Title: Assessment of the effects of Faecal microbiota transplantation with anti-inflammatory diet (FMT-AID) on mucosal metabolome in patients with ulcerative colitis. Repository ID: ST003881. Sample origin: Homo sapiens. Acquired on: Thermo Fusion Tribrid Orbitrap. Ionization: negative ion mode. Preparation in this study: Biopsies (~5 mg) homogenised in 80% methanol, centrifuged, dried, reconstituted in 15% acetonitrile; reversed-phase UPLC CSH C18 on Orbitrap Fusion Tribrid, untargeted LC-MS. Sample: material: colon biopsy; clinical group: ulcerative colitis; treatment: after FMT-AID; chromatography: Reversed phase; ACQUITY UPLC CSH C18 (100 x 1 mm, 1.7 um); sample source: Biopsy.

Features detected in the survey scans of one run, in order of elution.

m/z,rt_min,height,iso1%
403.049,3.39,9.2e4,13
268.071,3.39,8.5e4,-
557.136,3.39,5.9e4,-
385.010,3.39,4.0e4,-
387.023,3.39,3.8e4,-
465.019,3.39,3.7e4,-
461.979,3.39,2.3e4,-
366.999,3.39,1.9e4,-
357.105,3.39,1.7e4,-
415.004,3.39,1.6e4,-
625.124,3.39,1.5e4,-
352.051,3.39,1.5e4,-
322.066,3.39,1.4e4,-
406.992,3.39,1.3e4,-
66.768,3.39,1.1e4,-
501.966,3.39,1.1e4,-
387.032,3.39,1.1e4,-
418.059,3.39,8.1e3,-
329.147,3.39,7.7e3,-
293.070,3.39,7.6e3,-
327.029,3.39,7.6e3,-
393.020,3.39,7.1e3,-
91.013,3.42,3.7e4,-
90.993,3.42,3.1e4,-
479.984,3.42,2.8e4,-
219.078,3.42,1.3e4,-
199.098,3.42,7.6e3,-
139.015,3.42,6.4e3,-
272.967,3.45,7.1e3,-
172.061,3.45,6.5e3,-
196.941,3.45,6.5e3,-
105.017,3.48,3.5e4,-
404.015,3.48,1.8e4,-
425.997,3.48,1.3e4,-
609.076,3.48,1.1e4,-
268.869,3.48,7.3e3,-
336.891,3.48,6.5e3,-
607.078,3.48,6.1e3,-
337.888,3.48,5.2e3,-
343.995,3.51,9.6e4,-
233.931,3.51,3.6e4,-
360.971,3.51,1.5e4,-
418.980,3.51,1.4e4,-
383.115,3.51,1.3e4,-
418.030,3.51,1.3e4,-
150.026,3.51,8.6e3,-
252.904,3.51,7.6e3,-
112.988,3.51,7.4e3,-
262.912,3.51,6.6e3,-
161.026,3.51,6.0e3,-
168.030,3.51,5.9e3,-
91.013,3.54,4.1e4,-
90.994,3.54,3.0e4,-
365.884,3.54,2.2e4,-
352.854,3.54,2.0e4,-
410.032,3.54,1.6e4,-
209.927,3.54,1.5e4,-
547.120,3.54,1.5e4,-
292.140,3.54,1.3e4,-
440.962,3.54,9.0e3,-
232.935,3.54,8.3e3,-
489.232,3.54,7.9e3,-
420.841,3.54,6.9e3,-
443.866,3.54,6.5e3,-
114.056,3.54,6.4e3,-
433.872,3.54,6.3e3,-
180.879,3.54,6.2e3,-
299.919,3.54,6.2e3,-
342.044,3.57,9.1e4,15
310.931,3.57,6.0e4,-
207.015,3.57,4.8e4,-
304.914,3.57,3.7e4,-
304.034,3.57,2.6e4,22
89.015,3.57,1.1e4,-
446.906,3.57,1.0e4,-
286.970,3.57,6.5e3,-
259.934,3.57,6.4e3,-
240.871,3.57,6.1e3,-
145.014,3.57,5.9e3,-
150.982,3.57,5.6e3,-
273.073,3.60,4.6e4,-
290.125,3.60,1.6e4,-
227.067,3.60,1.5e4,-
233.947,3.60,1.2e4,-
240.052,3.60,1.0e4,-
311.834,3.60,8.4e3,-
156.030,3.60,8.0e3,-
286.908,3.60,8.0e3,-
177.021,3.60,7.6e3,-
566.052,3.60,7.3e3,-
325.901,3.60,7.0e3,-
424.818,3.60,5.8e3,-
280.939,3.60,5.7e3,-
371.901,3.63,2.4e4,-
316.948,3.63,2.2e4,-
418.097,3.63,1.8e4,-
263.044,3.63,8.8e3,-
143.935,3.63,8.0e3,-
112.004,3.63,7.9e3,-
113.061,3.63,7.1e3,-
211.001,3.63,6.5e3,-
90.993,3.66,3.5e4,-
235.046,3.66,1.8e4,-
375.878,3.66,1.3e4,-
419.988,3.66,1.1e4,-
90.773,3.66,9.2e3,-
283.913,3.66,8.4e3,-
237.908,3.66,8.1e3,-
226.966,3.66,7.9e3,-
238.932,3.66,7.2e3,-
508.877,3.66,6.0e3,-
148.939,3.66,5.3e3,-
248.961,3.68,5.6e4,-
90.994,3.68,4.5e4,-
305.018,3.68,3.5e4,-
236.930,3.68,2.3e4,-
237.088,3.68,1.8e4,-
260.024,3.68,1.2e4,-
120.012,3.68,1.1e4,-
384.936,3.68,8.6e3,-
116.914,3.68,8.3e3,-
201.113,3.68,7.5e3,-
403.879,3.68,6.2e3,-
568.310,3.68,6.2e3,-
146.046,3.68,5.8e3,-
174.960,3.68,5.8e3,-
308.092,3.71,3.5e4,-
391.016,3.71,1.6e4,-
238.997,3.71,1.1e4,-
322.887,3.71,9.2e3,-
213.038,3.71,8.4e3,-
174.951,3.71,7.8e3,-
231.871,3.71,5.1e3,-
145.050,3.74,7.2e4,-
101.941,3.74,1.4e4,-
316.888,3.74,8.3e3,-
155.071,3.74,6.5e3,-
429.127,3.77,9.1e4,18
134.047,3.77,6.8e4,-
325.073,3.77,3.7e4,-
655.187,3.77,2.8e4,-
379.057,3.77,1.7e4,-
411.012,3.77,1.7e4,-
160.061,3.77,8.6e3,-
243.947,3.77,8.0e3,-
277.877,3.77,6.1e3,-
329.085,3.80,8.2e4,12
362.051,3.80,6.6e4,-
266.090,3.80,3.5e4,-
173.539,3.80,3.2e4,-
317.099,3.80,2.1e4,-
534.171,3.80,1.5e4,-
313.092,3.80,1.2e4,-
356.121,3.80,1.2e4,-
325.862,3.80,1.1e4,-
102.933,3.80,9.6e3,-
324.032,3.83,2.0e4,-
393.020,3.83,8.8e3,-
182.046,3.86,6.0e4,-
251.079,3.86,2.7e4,-
147.066,3.86,2.3e4,-
453.076,3.86,1.6e4,-
533.006,3.86,1.3e4,-
501.966,3.86,1.1e4,-
267.024,3.89,6.2e4,-
465.019,3.89,4.4e4,-
387.023,3.89,4.1e4,-
479.984,3.89,2.9e4,-
471.036,3.89,2.1e4,-
413.132,3.89,7.6e3,-
135.031,3.92,6.3e4,-
385.009,3.92,6.2e4,-
365.051,3.92,5.6e4,-
313.079,3.92,5.4e4,-
366.999,3.92,4.4e4,-
625.124,3.92,4.4e4,21
325.032,3.92,4.2e4,-
619.107,3.92,3.4e4,-
461.979,3.92,3.3e4,-
357.105,3.92,3.2e4,-
571.131,3.92,3.1e4,-
588.066,3.92,2.7e4,-
343.090,3.92,2.4e4,-
66.768,3.92,2.2e4,-
415.004,3.92,2.1e4,-
352.051,3.92,2.0e4,-
633.121,3.92,1.8e4,-
327.029,3.92,1.4e4,-
410.001,3.92,1.2e4,-
693.111,3.92,1.2e4,-
66.769,3.92,1.2e4,-
387.032,3.92,1.1e4,-
451.121,3.92,1.1e4,-
357.043,3.92,9.9e3,-
293.070,3.92,9.2e3,-
349.055,3.92,9.0e3,-
417.000,3.92,8.4e3,-
350.072,3.95,9.4e4,10
330.131,3.95,6.8e4,12
313.040,3.95,5.0e4,-
